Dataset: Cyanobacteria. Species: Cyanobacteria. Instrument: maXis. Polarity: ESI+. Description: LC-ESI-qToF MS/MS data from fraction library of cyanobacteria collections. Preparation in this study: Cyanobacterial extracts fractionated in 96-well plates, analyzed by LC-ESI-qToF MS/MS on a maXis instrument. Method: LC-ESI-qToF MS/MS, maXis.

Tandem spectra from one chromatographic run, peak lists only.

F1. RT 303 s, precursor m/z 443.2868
#m/z (Th),Rel. Int.
381.2789,999
425.2722,869
427.3230,541
398.2733,512
363.2705,427
397.2740,411
123.0440,396
169.0827,390
167.0340,385
409.3111,317
426.2728,271
109.1031,242
382.2841,216
428.3268,208
335.2704,206
441.3150,203
209.1285,200
407.2567,190

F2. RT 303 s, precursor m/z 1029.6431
#m/z (Th),Rel. Int.
541.3140,999
511.3038,362
542.3179,321
467.3132,161
497.3235,156
512.3044,108
543.3249,85
498.3266,54
544.3326,35
468.3157,33
513.3088,32

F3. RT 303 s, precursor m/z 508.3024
#m/z (Th),Rel. Int.
467.3137,999
468.3162,194

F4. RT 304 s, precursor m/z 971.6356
#m/z (Th),Rel. Int.
483.3099,999
484.3124,337
489.3221,185
471.3120,111
971.6223,66
485.3141,60
511.3038,53
453.3040,49

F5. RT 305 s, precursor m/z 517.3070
#m/z (Th),Rel. Int.
501.3216,999
483.3088,727
503.3358,447
147.0071,377
334.6739,285
457.2969,240
502.3234,206
163.1465,195
471.3071,183
257.2285,174
203.1785,165
147.1181,150
149.0242,144
514.3177,141
161.1283,140
195.0644,140
361.2513,140
201.1657,138

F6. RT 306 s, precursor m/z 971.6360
#m/z (Th),Rel. Int.
483.3086,999
484.3114,277
489.3215,130
471.3101,69
453.3006,64
485.3128,61
511.3026,59
971.6216,47
379.2613,32

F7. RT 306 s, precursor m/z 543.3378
#m/z (Th),Rel. Int.
541.3159,999
497.2861,588
511.3009,541
209.0473,528
464.3040,497
512.3001,476
498.2900,411
326.1841,389
502.3156,350
467.3073,346
326.6885,337
235.0579,316
469.2240,307
499.3365,268
325.6618,255
502.8376,255
349.1653,247
479.8159,242

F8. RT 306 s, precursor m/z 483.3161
#m/z (Th),Rel. Int.
483.3089,999
453.2993,217
471.3192,145
481.2804,138
481.2964,133
173.1343,77
397.2869,71
189.1691,64
387.1807,64
341.1932,63
425.2740,62
95.0883,61
249.1469,59
171.1211,58
260.1735,58
159.1234,57
421.1715,57
444.8083,56

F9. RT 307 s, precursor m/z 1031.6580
#m/z (Th),Rel. Int.
543.3297,999
544.3325,339
541.3117,115
545.3350,83
511.3018,65
542.3152,44

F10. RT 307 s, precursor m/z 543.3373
#m/z (Th),Rel. Int.
511.3012,999
497.2921,405
467.3183,370
512.3092,359
541.3148,334
160.0260,213
197.0676,199
499.3289,194
326.1839,186
235.0534,169
468.3225,153
453.3019,140
354.1739,125
166.0306,121
203.0597,121
479.2834,121
470.3065,119
479.3194,117

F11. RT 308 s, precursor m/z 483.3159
#m/z (Th),Rel. Int.
453.3010,999
481.2919,826
379.2648,582
119.0922,551
326.2114,551
241.1231,535
326.1831,488
471.3129,480
149.1300,456
147.1196,448
305.6678,448
245.1668,440
218.7958,417
481.2589,417
481.3466,417
177.0635,401
219.1050,385
189.1622,378

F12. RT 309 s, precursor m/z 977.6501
#m/z (Th),Rel. Int.
489.3218,999
471.3107,446
490.3234,338
453.2990,323
379.2628,167
454.3026,117
472.3140,116
484.3113,111
361.2521,86
425.2690,76
491.3255,71
485.3134,70
483.3067,65
380.2678,60
407.2596,59
381.2763,58
397.2733,45
203.1783,41

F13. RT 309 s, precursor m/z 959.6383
#m/z (Th),Rel. Int.
469.2912,999
471.3108,867
453.3005,584
470.2969,542
489.3214,487
472.3086,280
425.2678,237
361.2520,229
497.2865,223
957.6011,181
490.3236,177
379.2640,166
389.2436,163
454.3044,146
435.2881,134
257.2292,132
201.1612,128
175.1540,123

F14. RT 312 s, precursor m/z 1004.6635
#m/z (Th),Rel. Int.
511.3036,999
543.3304,947
512.3055,826
467.3128,381
544.3331,376
468.3195,259
513.3078,240
481.2964,183
515.2980,154
483.3066,139
1000.6117,104
469.3175,84
545.3369,70
484.3127,66
482.2973,61
501.3350,58
1001.6168,58
485.3058,50

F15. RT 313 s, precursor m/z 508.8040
#m/z (Th),Rel. Int.
467.3136,999
468.3167,221
326.6900,45
191.0674,44
490.3357,42
257.2234,37
469.3152,34
479.8026,31

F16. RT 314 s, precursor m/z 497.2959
#m/z (Th),Rel. Int.
497.2896,999
495.2668,404
263.1581,250
457.2910,148
242.1163,146
495.2973,141
335.2091,128
363.1711,124
359.6938,122
477.8164,122
195.0963,119
399.8498,117
272.1279,115
373.2416,113
330.1234,110
390.9298,110
478.2733,110
479.1922,110

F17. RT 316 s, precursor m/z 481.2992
#m/z (Th),Rel. Int.
479.2765,999
439.2823,600
443.2945,332
478.2852,304
351.9976,292
443.1562,292
474.2819,249
150.9586,245
426.2516,237
258.2382,233
257.2271,229
279.2193,221
398.1524,217
201.1670,213
164.1614,209
354.2791,209
421.1186,209
173.1318,201

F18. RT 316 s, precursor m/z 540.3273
#m/z (Th),Rel. Int.
511.3038,999
467.3135,516
468.3180,135
497.2895,130
499.3344,118
512.3042,100
235.0581,65
498.2915,55
453.2949,53
540.3199,41
454.3021,38
265.0746,35
500.3409,31

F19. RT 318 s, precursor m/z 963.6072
#m/z (Th),Rel. Int.
493.2914,999
494.2951,280
217.0483,235
963.5928,177
495.2990,85
525.2816,68
218.0489,59
511.3207,53
565.3201,53
219.0547,51
219.0153,49
495.2635,43
949.5486,41
496.2957,40
534.3204,40
525.3245,37
944.1986,36
202.9971,35

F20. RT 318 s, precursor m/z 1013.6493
#m/z (Th),Rel. Int.
543.3264,999
544.3321,572
545.3381,109
467.3156,103
525.2745,101
541.3026,81
497.2928,74
526.2935,66
722.7259,65
494.3040,60
512.3066,57
136.0038,56
546.3381,56
528.2817,55
715.2386,49
250.0458,48
485.3265,47
511.2952,46

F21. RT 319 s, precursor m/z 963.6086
#m/z (Th),Rel. Int.
493.2916,999
217.0469,359
494.2953,319
963.5955,263
495.2969,62
525.2849,43
497.2949,34
218.0500,33

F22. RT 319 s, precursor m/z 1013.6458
#m/z (Th),Rel. Int.
543.3287,999
544.3309,611
511.3027,158
542.3192,103
541.3023,94
541.2534,87
545.3303,81
493.2844,74
523.2987,69
360.2601,68
775.4805,58
384.9907,57
147.1317,56
893.4322,54
458.1116,53
510.2597,53
136.9736,52
297.1336,52

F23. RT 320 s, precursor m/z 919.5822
#m/z (Th),Rel. Int.
449.2670,999
493.2937,872
450.2711,719
494.2869,422
217.0475,374
481.2942,156
219.0520,146
451.2782,139
447.2443,134
267.2058,132
479.2880,129
173.0191,122
231.1292,108
409.2809,108
786.2587,108
896.9574,105
909.8906,105
299.2231,103

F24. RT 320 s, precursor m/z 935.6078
#m/z (Th),Rel. Int.
493.2942,999
463.2837,539
464.2887,395
933.5733,320
494.2934,231
217.0481,198
465.2552,181
187.0399,148
463.2288,117
636.7126,103
499.2953,94
467.5526,92
507.3148,92
220.0635,89
287.0284,89
395.2544,89
255.0941,87
497.2748,87

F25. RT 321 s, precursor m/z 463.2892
#m/z (Th),Rel. Int.
463.2834,999
425.2669,178
187.0367,105
421.2814,85
188.0438,62
426.2733,60
441.1479,59
338.2335,42
442.1057,42
237.9263,38
365.1617,38
423.2524,38
188.1759,35
352.7153,35
385.2686,35
189.1683,35
259.0995,34
276.2345,34

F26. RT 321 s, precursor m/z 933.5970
#m/z (Th),Rel. Int.
493.2917,999
463.2804,668
217.0472,487
933.5833,388
464.2842,298
494.2936,245
465.2754,115
187.0360,96
459.2797,81
423.2647,77
218.0519,72
889.8324,72
493.3994,68
294.9357,66
441.3109,66
137.9305,64
179.1782,62
181.0854,62

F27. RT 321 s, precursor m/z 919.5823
#m/z (Th),Rel. Int.
493.2915,999
449.2628,652
494.2988,298
450.2732,188
217.0519,147
451.2754,109
919.5818,93
159.1212,86
392.8254,86
201.0882,84
268.9627,80
511.3076,75
449.2052,72
640.2240,72
679.9763,72
256.2179,69
173.0209,67
233.0489,67

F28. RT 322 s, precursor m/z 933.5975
#m/z (Th),Rel. Int.
493.2948,999
463.2796,732
494.2941,218
187.0357,197
464.2905,178
217.0517,156
465.2932,132
182.0373,106
495.3049,101
534.3014,92
461.2721,84
204.0424,76
460.2767,76
353.1225,68
276.2474,67
459.2710,66
408.4924,64
493.3680,63

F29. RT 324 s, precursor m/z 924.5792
#m/z (Th),Rel. Int.
493.2907,999
922.0107,474
494.2970,386
923.0154,113
465.2928,111
217.0475,107
511.3017,93
483.3002,88
453.2677,82
449.2710,78
455.2454,78
460.9742,74
495.2462,69
921.9186,61
161.0194,60
260.2600,59
179.0287,58
301.2093,58

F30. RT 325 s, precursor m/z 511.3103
#m/z (Th),Rel. Int.
511.3038,999
509.2664,315
467.3116,272
468.3124,95
411.2902,43
507.3214,43
319.0655,42
509.3358,42
342.1204,42
450.7592,42
453.2620,42
425.2573,38
461.7355,37
201.9949,37
491.7953,36
461.8382,35
501.3192,35
332.1597,35

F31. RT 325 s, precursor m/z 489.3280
#m/z (Th),Rel. Int.
217.0486,999
471.3062,653
293.1920,403
379.2633,401
453.2980,392
413.2688,327
380.2617,288
472.3177,280
454.3021,277
469.2484,263
159.0858,255
411.2883,247
435.2827,222
187.1494,217
449.2640,217
487.2693,217
436.2844,211
191.0697,209

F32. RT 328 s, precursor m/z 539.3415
#m/z (Th),Rel. Int.
539.3334,999
263.0875,252
537.3350,126
497.2862,103
495.3097,81
496.2503,78
537.2501,74
537.2872,74
489.2640,72
498.2257,70
505.3137,69
483.4368,68
140.0728,62
188.1567,59
323.9942,58
506.3119,58
499.2698,57
456.1506,56

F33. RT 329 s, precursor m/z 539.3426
#m/z (Th),Rel. Int.
263.0920,999
509.2870,805
537.3531,805
264.0900,650
497.2816,573
496.3203,550
425.2537,535
451.2919,535
504.2960,527
537.3456,527
510.0083,480
505.3118,472
537.2633,457
465.2916,449
173.0009,442
507.4765,442
499.1581,434
536.3320,418

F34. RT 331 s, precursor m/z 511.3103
#m/z (Th),Rel. Int.
383.9685,999
467.3143,614
385.9645,563
381.9692,449
201.9946,241
353.9753,197
384.9650,197
203.9901,181
509.2532,175
468.3202,165
235.0577,141
437.2621,130
449.2894,112
257.2281,107
242.9343,104
509.3113,103
469.2843,101
449.7874,95

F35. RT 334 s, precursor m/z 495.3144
#m/z (Th),Rel. Int.
495.3072,999
493.3075,463
443.2755,380
455.2372,287
363.1922,154
479.2774,154
456.2395,149
444.2839,141
461.2954,140
380.6682,119
365.1526,116
407.1938,116
349.1829,103
185.0381,101
443.5079,101
465.3004,99
229.1245,94
463.2398,92

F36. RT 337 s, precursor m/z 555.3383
#m/z (Th),Rel. Int.
555.3312,999
511.3368,105
512.3354,38
512.3067,17
513.3089,10
279.0834,9
281.0618,8
508.3344,7
513.3469,6
515.2964,6
235.0949,6
512.4052,6
535.3325,5

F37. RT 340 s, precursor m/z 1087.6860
#m/z (Th),Rel. Int.
555.3270,999
556.3297,487
511.3394,259
557.3392,210
512.3445,46
558.3425,41
559.3268,32

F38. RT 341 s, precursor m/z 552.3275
#m/z (Th),Rel. Int.
511.3396,999
512.3414,188
279.0846,56
235.0959,50
509.2856,37

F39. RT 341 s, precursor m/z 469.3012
#m/z (Th),Rel. Int.
469.2966,999
467.2738,314
257.2218,230
427.2714,168
423.2495,167
409.2710,147
275.2383,145
153.0548,133
191.1423,104
451.2766,99
191.1782,98
121.1010,93
321.1767,91
453.2990,90
466.5175,90
428.2998,89
185.1355,86
173.1315,85

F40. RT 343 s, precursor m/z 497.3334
#m/z (Th),Rel. Int.
495.2713,999
455.2796,45
465.2987,39
479.2780,33
362.6663,31

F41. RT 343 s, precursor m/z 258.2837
#m/z (Th),Rel. Int.
256.3046,999
245.1355,807
199.0214,711
126.0969,684
256.1145,657
125.0598,643
240.2707,616
179.9619,602
237.0117,588
256.2641,561
127.1517,534
180.9564,534

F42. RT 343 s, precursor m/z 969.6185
#m/z (Th),Rel. Int.
497.3218,999
495.2747,333
498.3271,278
499.3250,108
496.2735,104
501.2851,88
481.2921,84
499.2625,81
967.5961,76
967.5381,51
465.2985,48
484.3156,47
469.2863,47
493.2787,47
451.2827,46
458.2134,44
604.8545,43
495.5932,42

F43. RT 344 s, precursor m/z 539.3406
#m/z (Th),Rel. Int.
472.3127,999
495.2715,403
518.3557,358
231.0123,356
496.2675,355
519.3569,270
473.3143,262
454.3012,236
471.3132,224
167.0310,221
149.0237,204
203.1787,183
497.2783,182
242.1124,160
453.2957,147
444.2822,125
199.1506,122
272.2424,122

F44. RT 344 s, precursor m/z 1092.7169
#m/z (Th),Rel. Int.
557.3435,999
558.3483,310
555.3301,241
559.3496,117
556.3306,105
511.2994,90
511.3377,64
512.3364,59
577.3096,53
1089.6719,49
467.3112,48
1090.6875,43
512.3699,40
516.8939,37
493.3405,37
689.4005,35
255.2147,34
485.2139,34

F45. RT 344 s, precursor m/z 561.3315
#m/z (Th),Rel. Int.
558.3460,999
559.3503,350
512.3043,325
468.3153,264
557.3380,104
513.3045,94
469.3174,76
514.3494,64
511.3094,57
467.3159,46
547.3712,36
235.0530,33

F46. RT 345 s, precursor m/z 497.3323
#m/z (Th),Rel. Int.
495.2701,999
319.2194,81
465.2889,76
479.2679,74
148.0892,68
236.0049,68
495.1093,65
168.1040,64
166.9937,58
478.2732,58
401.7941,56
286.1524,54
480.2993,54
331.1221,53
353.1035,53
495.7089,53
195.1018,52
169.1223,50

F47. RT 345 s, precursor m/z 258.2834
#m/z (Th),Rel. Int.
256.2992,999
242.1410,261
241.1479,257
181.1039,230
210.0907,200
163.0996,181
241.1139,177
136.1619,173
207.1069,173
215.0755,173
201.0922,169
218.9843,169
161.1306,157
174.0626,154
183.1721,154
201.1696,154
173.0584,150
126.1082,146

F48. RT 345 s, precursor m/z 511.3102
#m/z (Th),Rel. Int.
469.2887,999
511.3044,496
509.2829,339
470.2938,258
467.3142,161
189.1734,144
487.2935,107
441.4911,101
458.2905,97
101.0537,95
203.1845,95
259.1343,95
313.2582,95
331.2453,95
213.1626,94
158.9678,92
229.1998,92
243.0151,92

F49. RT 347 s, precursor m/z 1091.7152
#m/z (Th),Rel. Int.
557.3434,999
558.3474,272
559.3499,128
1091.7065,84
557.4468,61
511.3074,50
289.1089,39
505.2498,37
872.2964,37
930.5858,37
452.3022,36
1049.8192,36
412.2775,35
486.1613,35
561.7028,35
1071.1227,34
899.5811,33
1042.4421,33

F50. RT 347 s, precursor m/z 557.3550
#m/z (Th),Rel. Int.
511.3024,999
555.3298,483
467.3130,380
512.3047,348
235.0567,177
468.3167,110
513.3548,82
513.3138,80

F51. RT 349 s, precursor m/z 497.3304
#m/z (Th),Rel. Int.
479.2759,999
195.1013,873
495.2696,861
480.2805,586
331.2243,502
126.0660,443
491.2755,353
456.3380,323
190.0453,305
287.1909,299
349.0880,293
400.1093,293
453.8500,293
435.2322,287
439.1204,287
455.1441,281
186.0959,275
465.3186,275

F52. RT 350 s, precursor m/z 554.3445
#m/z (Th),Rel. Int.
511.3040,999
467.3140,501
512.3082,255
235.0567,122
468.3177,106
513.3542,60
514.3533,48
511.2456,34

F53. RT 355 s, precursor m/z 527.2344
#m/z (Th),Rel. Int.
250.9836,999
508.2919,893
517.2974,878
483.2301,833
525.3152,719
353.0064,537
275.2525,507
524.3121,507
484.2255,469
485.2867,447
525.5413,447
486.3024,439
455.2409,416
320.2219,409
417.1661,386
206.9908,371
347.2379,356
371.1528,356

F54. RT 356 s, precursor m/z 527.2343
#m/z (Th),Rel. Int.
527.2267,999
483.2267,173
525.2892,169
508.7985,107
508.2959,82
250.9775,64
205.1011,55
509.3070,53
484.2289,49
479.2791,47
251.9821,46
354.0016,45
427.2864,45
470.9067,43
497.2565,43
511.3145,43
489.7624,42
199.2153,41

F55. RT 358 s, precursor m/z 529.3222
#m/z (Th),Rel. Int.
527.3322,999
207.0265,834
527.2274,768
250.9859,580
133.0997,429
468.3222,316
481.2940,316
527.2827,311
334.1566,273
212.0481,269
319.1114,264
500.8176,240
485.2097,236
161.1356,231
454.4892,226
181.1011,221
384.7133,221
340.8512,217

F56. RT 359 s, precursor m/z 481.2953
#m/z (Th),Rel. Int.
439.2807,999
440.2825,226
441.2900,119
481.2952,103
479.2679,97
248.1299,52
273.1398,48
365.4044,47
275.2424,45
339.1443,45
379.2559,45
478.3366,44
209.1368,43
279.8978,43
443.7131,43
467.3201,43
163.0360,41
251.0887,41

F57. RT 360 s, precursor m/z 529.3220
#m/z (Th),Rel. Int.
207.0247,999
527.3325,778
253.0722,291
482.2787,242
194.0219,203
298.1533,200
281.2280,193
235.1068,186
434.0195,186
173.0950,182
305.1912,182
434.3015,179
487.3013,172
481.2898,168
116.9840,165
175.1513,165
483.2889,161
507.1668,158

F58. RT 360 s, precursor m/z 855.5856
#m/z (Th),Rel. Int.
439.2820,999
440.2855,350
441.2942,54
457.2895,41
427.2838,40

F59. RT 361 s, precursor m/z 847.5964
#m/z (Th),Rel. Int.
435.2845,999
439.2824,673
436.2869,590
399.2879,302
417.3000,253
434.2785,253
641.4382,245
455.2467,210
437.2373,145
381.2713,138
642.4468,133
429.2527,122
454.3330,119
418.3045,114
296.1741,112
453.2957,109
363.2674,92
644.4226,92

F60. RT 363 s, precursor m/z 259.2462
#m/z (Th),Rel. Int.
257.3069,999
176.0748,917
185.0926,884
257.2610,819
174.1075,802
228.1228,802
95.0826,770
111.1162,737
135.1180,737
121.1013,704
135.0450,704
203.1168,704
175.1488,688
221.1547,688
149.1279,671
187.0555,655
163.1476,638
186.0198,622

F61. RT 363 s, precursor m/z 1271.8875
#m/z (Th),Rel. Int.
439.2827,999
855.5763,369
440.2857,233
856.5786,155
857.5854,80
441.2919,70
858.5952,32

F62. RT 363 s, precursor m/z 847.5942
#m/z (Th),Rel. Int.
435.2859,999
439.2841,914
399.2911,350
417.3023,330
436.2884,311
440.2845,293
381.2744,240
437.2358,206
642.4313,187
643.4145,182
434.2779,161
453.2957,144
473.2570,134
640.4295,121
642.9250,120
434.3211,119
400.2895,116
644.9273,115

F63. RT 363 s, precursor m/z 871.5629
#m/z (Th),Rel. Int.
455.2594,999
456.2601,244
457.2552,143
644.9238,66
399.2958,65
259.2455,59
464.3057,56
642.4194,56
436.2789,52
869.5479,51
393.2752,47
458.2524,47
650.4446,47
167.0429,47
653.4503,44
439.2966,43
381.2822,41
138.0638,40

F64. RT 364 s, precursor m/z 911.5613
#m/z (Th),Rel. Int.
495.2539,999
496.2563,417
219.0071,222
497.2612,203
493.2915,143
439.2802,96
221.0241,80
908.5352,76
455.2434,66
220.0127,62
219.0610,55
501.2513,55
907.5468,44
533.2794,42
637.3610,42
676.9376,42
601.2338,39
437.2366,38

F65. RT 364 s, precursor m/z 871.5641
#m/z (Th),Rel. Int.
455.2581,999
456.2604,221
457.2609,133
399.2865,88
179.0018,76
867.5648,67
381.2808,65
439.2876,65
259.2424,57
125.0444,55
257.2247,53
445.2927,49
464.2836,49
458.2672,48
871.5525,48
307.1565,46
456.1514,46
337.0701,45

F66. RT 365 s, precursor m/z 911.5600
#m/z (Th),Rel. Int.
495.2547,999
496.2574,362
497.2578,146
496.3017,101
219.0094,93
493.2916,89
498.2661,82
439.2787,64
501.2514,59
491.2676,51
707.4177,46
497.3259,45
502.2666,44
502.3125,40
907.5272,40
494.5692,38
909.5613,38
515.2595,37

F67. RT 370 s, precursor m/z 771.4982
#m/z (Th),Rel. Int.
301.1386,999
495.3036,736
769.4723,710
226.9542,657
310.3023,631
511.3207,618
704.2049,618
259.0699,605
676.6724,591
417.2996,578
271.1434,552
272.2686,539
650.2217,539
431.8947,526
654.6700,526
732.5234,526
281.1376,512
419.1882,512

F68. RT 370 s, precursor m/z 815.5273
#m/z (Th),Rel. Int.
774.6152,999
812.5583,967
541.3161,904
655.0876,841
274.1207,809
747.8958,745
243.9482,729
471.2038,713
214.8364,650
483.0286,650
535.8149,650
206.9234,634
586.8455,634
614.2000,634
507.2649,602
613.0956,587
795.5322,587
159.1182,555

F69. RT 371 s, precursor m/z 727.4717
#m/z (Th),Rel. Int.
608.7864,999
301.1607,843
214.9590,828
633.7775,812
302.1528,765
663.2582,749
724.5087,718
492.9030,687
277.2534,671
598.4495,671
510.7854,656
547.2639,640
412.7909,609
419.1740,593
712.9942,593
107.0934,578
468.4391,578
244.1269,562

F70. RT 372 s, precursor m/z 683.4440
#m/z (Th),Rel. Int.
683.4374,999
350.8963,90
301.1435,87
589.2394,87
608.3347,85
338.1044,83
585.0390,78
441.8785,75
462.2439,70
446.8837,68
583.7111,68
279.1389,67
512.4645,67
633.1865,67
133.1088,65
589.6550,65
242.9218,63
453.2890,63

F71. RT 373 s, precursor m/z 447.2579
#m/z (Th),Rel. Int.
445.2442,999
287.1291,825
319.2462,825
426.2809,825
404.8893,810
319.1929,767
260.8187,753
325.9810,753
341.2184,738
327.2075,724
368.8093,724
269.1838,709
371.2097,709
167.0706,695
410.1263,695
429.3340,695
226.9488,666
197.1976,651

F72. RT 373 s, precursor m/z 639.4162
#m/z (Th),Rel. Int.
639.4094,999
375.2006,71
440.9041,71
421.1381,70
290.9289,68
188.0634,67
374.8768,67
445.2526,67
451.2318,67
636.3251,65
353.0132,63
573.3041,63
407.2495,62
216.0925,60
272.2423,60
479.1956,60
552.2288,60
531.3278,59

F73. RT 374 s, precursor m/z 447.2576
#m/z (Th),Rel. Int.
445.2265,999
226.9468,797
427.2760,755
166.0918,691
221.1361,606
328.6813,606
427.2413,606
256.3157,585
407.2251,574
202.1018,532
362.8592,521
173.0815,510
330.9077,510
107.0727,500
353.8810,500
255.1285,489
301.1382,479
409.3041,479

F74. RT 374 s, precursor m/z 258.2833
#m/z (Th),Rel. Int.
174.0464,999
196.9153,832
157.0785,787
151.0829,772
165.0597,772
208.1762,757
134.9450,741
53.0763,727
133.0972,711
160.9873,711
210.9160,666
110.1048,651
203.0763,636
256.2624,636
256.2993,620
135.0792,590
185.0675,590
241.1381,590
